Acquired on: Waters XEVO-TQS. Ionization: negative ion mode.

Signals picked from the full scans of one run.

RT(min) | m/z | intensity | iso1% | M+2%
21.62 | 284.246 | 3.6e6 | - | -
21.62 | 336.932 | 3.5e6 | - | -
21.62 | 296.730 | 3.5e6 | - | -
21.62 | 256.270 | 3.4e6 | - | -
21.62 | 231.687 | 3.3e6 | - | -
21.67 | 274.580 | 4.2e6 | - | -
21.67 | 141.225 | 4.0e6 | - | -
21.67 | 172.660 | 3.9e6 | - | -
21.67 | 242.250 | 3.5e6 | - | -
21.67 | 174.773 | 2.9e6 | - | -
21.67 | 297.434 | 2.8e6 | - | -
21.71 | 267.794 | 3.7e6 | - | -
21.71 | 137.704 | 3.5e6 | - | -
21.71 | 143.146 | 3.4e6 | - | -
21.71 | 185.272 | 3.1e6 | - | -
21.71 | 199.357 | 3.0e6 | - | -
21.71 | 284.118 | 2.6e6 | - | -
21.76 | 154.926 | 4.2e6 | - | -
21.76 | 236.553 | 3.9e6 | - | -
21.76 | 374.829 | 3.1e6 | - | -
21.80 | 140.777 | 3.6e6 | - | -
21.80 | 267.730 | 3.6e6 | - | -
21.80 | 142.762 | 3.4e6 | - | -
21.80 | 151.149 | 3.2e6 | - | -
21.80 | 284.310 | 2.8e6 | - | -
21.84 | 285.463 | 3.8e6 | - | -
21.84 | 271.123 | 3.8e6 | - | -
21.84 | 256.847 | 3.7e6 | - | -
21.84 | 298.842 | 2.9e6 | - | -
21.84 | 263.568 | 2.9e6 | - | -
21.84 | 276.756 | 2.8e6 | - | -
21.89 | 171.316 | 4.3e6 | - | -
21.89 | 256.206 | 4.1e6 | - | -
21.89 | 142.890 | 4.0e6 | - | -
21.89 | 311.902 | 3.9e6 | - | -
21.89 | 277.140 | 3.8e6 | - | -
21.89 | 311.582 | 3.8e6 | - | -
21.89 | 213.121 | 2.9e6 | - | -
21.93 | 299.162 | 4.2e6 | - | -
21.93 | 267.538 | 4.1e6 | - | -
